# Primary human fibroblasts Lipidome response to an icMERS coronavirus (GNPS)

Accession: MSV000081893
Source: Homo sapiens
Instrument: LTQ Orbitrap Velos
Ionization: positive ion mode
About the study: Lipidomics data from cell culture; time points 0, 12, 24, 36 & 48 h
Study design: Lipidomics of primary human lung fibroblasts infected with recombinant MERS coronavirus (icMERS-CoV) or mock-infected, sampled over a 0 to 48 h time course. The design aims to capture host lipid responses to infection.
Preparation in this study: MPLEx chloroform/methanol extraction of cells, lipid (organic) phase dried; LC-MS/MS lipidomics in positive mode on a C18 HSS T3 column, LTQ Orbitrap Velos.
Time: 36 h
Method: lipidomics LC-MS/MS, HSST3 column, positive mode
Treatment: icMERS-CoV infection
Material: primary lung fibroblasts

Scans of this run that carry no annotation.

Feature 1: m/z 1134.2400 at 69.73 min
m/z  abundance
581.7762  1.00
553.7338  0.91
582.7546  0.56
552.7588  0.51
554.7274  0.46
580.8344  0.46
1134.2380  0.05

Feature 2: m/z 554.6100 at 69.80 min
m/z  abundance
297.3337  1.00
554.6129  0.85
296.3304  0.74
535.5989  0.38
536.6026  0.14
298.3371  0.14
301.3284  0.11
300.3252  0.09
283.3179  0.04
282.3148  0.03
325.3651  0.03

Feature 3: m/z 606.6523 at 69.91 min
m/z  abundance
588.8217  1.00
589.8159  0.08
533.7943  0.08
587.8508  0.07
534.7710  0.06

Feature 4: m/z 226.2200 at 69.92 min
m/z  abundance
167.1928  1.00
166.1551  0.49
208.1865  0.30
150.1330  0.25
209.1955  0.17
123.1095  0.09
168.2162  0.06
140.1716  0.05
184.0970  0.05
194.2026  0.05
142.1090  0.04
165.1621  0.03
185.1033  0.03
207.1794  0.03
138.1334  0.03

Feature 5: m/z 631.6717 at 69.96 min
m/z  abundance
613.7303  1.00
435.5324  0.15
505.6123  0.12
463.5406  0.12
421.5142  0.12
614.7588  0.11
547.7021  0.10
519.6127  0.10
561.7659  0.10
491.5750  0.09
575.7486  0.08
193.1616  0.08
379.4458  0.08
365.4322  0.08
533.7783  0.07
351.3956  0.06
151.0912  0.06
573.6071  0.06

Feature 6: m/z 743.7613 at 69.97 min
m/z  abundance
725.8141  1.00
707.9133  0.08
473.4269  0.08
365.2773  0.07
685.6781  0.07
337.2697  0.06
323.2761  0.06
379.4089  0.06
726.8812  0.06
449.5068  0.06
309.2708  0.06
477.4247  0.06
393.3750  0.06
351.3491  0.05
713.7482  0.05
655.8195  0.05
659.8351  0.05
533.6115  0.05

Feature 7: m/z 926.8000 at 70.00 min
m/z  abundance
909.9355  1.00
579.6353  0.28
578.6213  0.21
627.6421  0.18
626.6426  0.16
653.6520  0.15
652.6682  0.13
909.1665  0.13
577.6258  0.09
467.5077  0.08
645.6550  0.06
599.6946  0.06
655.6666  0.06
671.6799  0.05
892.0078  0.05
739.7932  0.05
625.6912  0.05
495.5627  0.04

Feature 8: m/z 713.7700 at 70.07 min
m/z  abundance
582.7627  1.00
581.8459  0.92
580.8495  0.16
583.5212  0.05
695.8589  0.04

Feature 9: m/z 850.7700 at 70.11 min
m/z  abundance
551.6387  1.00
550.6630  0.94
577.6642  0.84
579.6610  0.84
578.6666  0.70
576.6690  0.55
833.9264  0.49
549.6399  0.29
605.6847  0.25
604.7042  0.17
575.6620  0.13
552.6082  0.12
553.6360  0.10
522.6210  0.06
833.0245  0.06
523.5966  0.05
603.8003  0.05

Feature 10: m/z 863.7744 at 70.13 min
m/z  abundance
846.0497  1.00
846.9585  0.66
807.8674  0.53
551.6288  0.36
845.0840  0.33
591.7471  0.21
592.6910  0.18
569.6039  0.18
829.0352  0.18
804.8257  0.17
607.8108  0.16
577.7675  0.15
590.7412  0.15
313.3722  0.14
578.6825  0.12
576.7434  0.12
563.7051  0.11
589.7490  0.11

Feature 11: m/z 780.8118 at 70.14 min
m/z  abundance
762.8459  1.00
745.8131  0.56
763.7552  0.49
721.6342  0.39
392.3308  0.33
639.7510  0.30
722.7943  0.18
715.9418  0.17
420.3691  0.16
761.9900  0.15
727.8820  0.14
720.8837  0.13
389.4003  0.12
692.8668  0.11
718.0609  0.10
748.9122  0.10
744.9642  0.09
597.5717  0.09

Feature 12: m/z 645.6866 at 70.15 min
m/z  abundance
627.7843  1.00
477.6733  0.15
379.4147  0.15
561.6838  0.14
575.7941  0.14
547.6638  0.13
589.6965  0.13
407.4760  0.13
491.5568  0.12
337.3692  0.12
519.6902  0.12
533.6855  0.11
351.3759  0.11
365.4381  0.08
587.6644  0.08
628.7234  0.08
295.3052  0.08
309.3192  0.08

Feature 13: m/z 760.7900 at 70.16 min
m/z  abundance
184.0726  1.00

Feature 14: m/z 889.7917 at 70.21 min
m/z  abundance
871.9767  1.00
872.9491  0.89
871.1263  0.26
829.8553  0.25
855.0016  0.19
854.0160  0.15
633.7744  0.12
566.7451  0.12
831.8390  0.12
615.8237  0.12
565.7738  0.11
616.7604  0.10
551.6746  0.10
577.6848  0.09
590.8285  0.09
815.7651  0.09
589.7487  0.09
592.7488  0.09

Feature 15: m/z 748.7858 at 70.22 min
m/z  abundance
184.0727  1.00
674.7505  0.03

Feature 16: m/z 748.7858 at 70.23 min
m/z  abundance
713.8763  1.00
731.8816  0.34
730.8230  0.25
695.8785  0.11
184.0355  0.10
364.3005  0.06
674.8241  0.05
712.8411  0.05
607.7068  0.03
385.4172  0.03

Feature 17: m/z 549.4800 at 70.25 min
m/z  abundance
313.2691  1.00
237.2094  0.60
239.2089  0.36
531.5741  0.32
219.1445  0.23
532.6683  0.18
211.1424  0.12
530.6771  0.12
475.4951  0.12
285.2339  0.11
135.0511  0.10
149.0864  0.09
293.2456  0.08
123.0659  0.08
247.2590  0.08
137.1569  0.07
121.0409  0.06
541.0446  0.06

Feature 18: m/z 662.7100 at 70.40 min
m/z  abundance
340.3891  1.00
284.2974  0.52
645.8171  0.25
644.7751  0.21
341.3021  0.03
627.7660  0.03

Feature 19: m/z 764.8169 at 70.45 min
m/z  abundance
747.8679  1.00
746.9077  0.58
729.8585  0.39
711.8640  0.14
623.5972  0.14
689.8855  0.09
746.2773  0.07
706.7651  0.05
688.8666  0.05
748.7229  0.04
184.0193  0.04
732.9349  0.04

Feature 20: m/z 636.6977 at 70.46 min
m/z  abundance
300.3711  1.00
618.7966  0.80
619.7060  0.19
604.7878  0.09
590.7025  0.05

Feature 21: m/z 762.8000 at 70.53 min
m/z  abundance
184.0728  1.00
185.0764  0.09
186.0774  0.04

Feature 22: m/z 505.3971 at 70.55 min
m/z  abundance
487.5038  1.00
469.5423  0.14
496.9129  0.12
281.2609  0.11
417.2765  0.10
445.4523  0.07
428.4399  0.06
221.1772  0.06
283.1540  0.05
137.1779  0.05
404.3549  0.05
429.4706  0.04
447.4499  0.04
449.5241  0.04
282.2467  0.04
471.4243  0.03
299.2198  0.03
165.1953  0.03

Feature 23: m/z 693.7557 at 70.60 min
m/z  abundance
676.8450  1.00
676.0403  0.29
675.1685  0.08
300.3560  0.04
658.7736  0.03

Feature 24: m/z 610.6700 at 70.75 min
m/z  abundance
591.9678  1.00
592.9564  0.07
355.2109  0.04

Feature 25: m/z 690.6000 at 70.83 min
m/z  abundance
370.4271  1.00
673.7913  0.82
672.8353  0.77
371.4301  0.77
671.9195  0.21
655.8147  0.10
632.8453  0.10
630.6838  0.09
654.8351  0.07
366.4323  0.07
674.5956  0.06
380.4518  0.06
564.7799  0.06
647.4302  0.05
282.3012  0.05
479.2975  0.04
628.8542  0.04
658.8830  0.04

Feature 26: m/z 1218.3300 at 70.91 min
m/z  abundance
609.6710  1.00
610.6746  0.55
608.6674  0.48

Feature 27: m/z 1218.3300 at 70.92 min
m/z  abundance
609.8489  1.00
608.9470  0.52
610.7928  0.49

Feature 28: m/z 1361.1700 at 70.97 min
m/z  abundance
1343.4746  1.00
750.7371  0.34
1344.3309  0.31
1326.4727  0.29
756.8890  0.27
726.2072  0.25
755.8933  0.23
1342.5707  0.23
1325.7559  0.20
1332.0742  0.20
726.8369  0.19
1273.7108  0.19
723.6361  0.19
1051.0398  0.19
751.7498  0.19
1081.3799  0.18
784.7070  0.18
766.8951  0.18

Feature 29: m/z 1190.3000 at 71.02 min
m/z  abundance
609.6709  1.00
581.6399  0.97
610.6745  0.53
580.6370  0.51
608.6675  0.49
582.6432  0.45
296.3302  0.03

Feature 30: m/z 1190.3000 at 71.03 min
m/z  abundance
609.8018  1.00
581.7700  0.95
610.7609  0.54
580.8238  0.50
608.8735  0.49
582.7689  0.47
